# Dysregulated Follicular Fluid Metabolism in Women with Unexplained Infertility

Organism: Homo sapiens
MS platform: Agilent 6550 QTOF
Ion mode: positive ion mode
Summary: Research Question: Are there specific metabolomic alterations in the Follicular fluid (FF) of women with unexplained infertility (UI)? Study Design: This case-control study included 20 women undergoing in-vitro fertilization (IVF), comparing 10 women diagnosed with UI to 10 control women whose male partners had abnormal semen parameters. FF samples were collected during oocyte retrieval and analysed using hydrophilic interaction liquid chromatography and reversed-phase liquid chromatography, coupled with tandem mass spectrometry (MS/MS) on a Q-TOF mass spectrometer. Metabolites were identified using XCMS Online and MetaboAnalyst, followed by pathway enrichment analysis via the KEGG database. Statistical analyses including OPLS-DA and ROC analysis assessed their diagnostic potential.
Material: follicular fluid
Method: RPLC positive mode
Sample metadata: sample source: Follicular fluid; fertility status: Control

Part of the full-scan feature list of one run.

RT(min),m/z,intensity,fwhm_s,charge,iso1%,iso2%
20.52,249.9560,3.2e2,11,-,-,-
20.52,181.9831,3.2e2,16,-,-,-
20.57,178.1043,6.3e2,25,-,-,-
20.57,122.0451,5.3e2,12,-,-,-
20.57,429.3665,3.7e2,38,-,-,-
20.57,510.8308,3.5e2,14,-,-,-
20.57,334.9445,3.2e2,30,-,-,-
20.62,158.0716,7.8e2,57,-,-,-
20.62,126.0535,7.7e2,33,-,-,-
20.62,167.0675,6.8e2,65,-,-,-
20.62,115.9568,5.8e2,80,-,-,-
20.62,131.0120,4.5e2,10,-,-,-
20.62,207.0591,4.5e2,18,-,-,-
20.62,122.0228,4.4e2,24,-,-,-
20.62,189.0864,3.9e2,10,-,-,-
20.62,235.1275,3.7e2,11,-,-,-
20.63,131.9798,6.5e2,36,-,-,-
20.63,175.0876,5.4e2,81,-,-,-
20.63,252.7975,4.7e2,141,-,-,-
20.63,312.3217,3.9e2,45,-,-,-
20.63,198.0503,3.9e2,11,-,-,-
20.65,200.0896,8.9e2,195,-,-,-
20.65,134.0598,5.2e2,23,-,-,-
20.65,301.9629,5.1e2,17,-,-,-
20.65,163.1090,4.0e2,17,-,-,-
20.65,131.0492,3.9e2,39,-,-,-
20.65,143.9575,2.8e2,15,-,-,-
20.65,115.9789,2.7e2,10,-,-,-
20.67,100.0374,1.0e3,36,-,-,-
20.67,158.0751,7.5e2,16,-,-,-
20.67,239.9729,4.3e2,13,-,-,-
20.67,154.1294,3.8e2,35,-,-,-
20.67,312.7704,3.8e2,42,-,-,-
20.67,293.2398,3.7e2,23,-,-,-
20.68,107.0242,6.2e2,24,-,-,-
20.68,219.0216,4.4e2,15,-,-,-
20.68,275.9778,4.2e2,31,-,-,-
20.68,237.0586,3.7e2,13,-,-,-
20.68,194.8383,3.4e2,11,-,-,-
20.70,141.0364,8.0e2,22,-,-,-
20.70,168.0615,7.8e2,45,-,-,-
20.70,130.0612,7.2e2,9,-,-,-
20.70,203.0452,6.5e2,16,-,-,-
20.70,166.0484,5.9e2,132,-,-,-
20.70,189.0651,5.7e2,24,-,-,-
20.70,223.1285,5.1e2,27,-,-,-
20.70,169.0479,5.0e2,24,-,-,-
20.70,190.0456,4.8e2,12,-,-,-
20.70,149.9425,4.0e2,21,-,-,-
20.70,278.9667,3.1e2,12,-,-,-
20.72,148.0406,7.7e2,16,-,-,-
20.72,191.1024,5.6e2,57,-,-,-
20.72,161.0930,4.9e2,68,-,-,-
20.72,256.9696,4.7e2,22,-,-,-
20.72,261.1272,4.6e2,43,-,-,-
20.72,235.1653,3.9e2,12,-,-,-
20.72,149.1297,3.5e2,15,-,-,-
20.72,328.9531,2.9e2,11,-,-,-
20.78,165.0618,6.7e2,14,-,-,-
20.78,158.0175,6.4e2,38,-,-,-
20.78,231.0804,6.3e2,13,-,-,-
20.78,300.9607,4.7e2,43,-,-,-
20.78,213.0702,4.5e2,11,-,-,-
20.78,175.9931,4.1e2,22,-,-,-
20.78,277.9735,3.7e2,29,-,-,-
20.78,158.1149,3.6e2,29,-,-,-
20.78,111.9665,3.4e2,40,-,-,-
20.78,139.0155,3.1e2,13,-,-,-
20.78,191.1399,2.6e2,13,-,-,-
20.79,161.0685,8.8e2,65,-,-,-
20.79,259.0535,7.6e2,20,-,-,-
20.79,129.0663,4.8e2,10,-,-,-
20.79,101.0584,4.8e2,51,-,-,-
20.79,663.4447,4.8e2,47,-,-,-
20.79,383.3250,4.2e2,66,-,-,-
20.79,133.0837,3.6e2,16,-,-,-
20.83,144.9943,1.0e3,69,-,-,-
20.83,313.2697,3.8e2,15,-,-,-
20.83,230.0960,3.7e2,7,-,-,-
20.83,370.7100,3.5e2,47,-,-,-
20.85,126.0536,7.3e2,40,-,-,-
20.85,170.0202,4.2e2,5,-,-,-
20.85,510.8335,3.0e2,18,-,-,-
20.87,117.0688,6.6e2,14,-,-,-
20.87,141.0888,6.4e2,84,-,-,-
20.87,216.9672,5.7e2,15,-,-,-
20.87,476.6150,2.9e2,20,-,-,-
20.88,166.0833,4.5e2,37,-,-,-
20.88,542.5866,3.9e2,47,-,-,-
20.88,237.1079,3.6e2,14,-,-,-
20.88,262.9266,3.5e2,8,-,-,-
20.88,179.1401,2.9e2,4,-,-,-
20.90,195.1333,6.7e2,9,-,-,-
20.90,194.0064,4.5e2,24,-,-,-
20.90,254.8188,4.0e2,78,-,-,-
20.90,156.0102,4.0e2,11,-,-,-
20.90,352.9555,2.9e2,11,-,-,-
20.92,235.0690,6.5e2,32,-,-,-
20.92,150.0881,4.7e2,13,-,-,-
20.92,100.5305,4.5e2,16,-,-,-
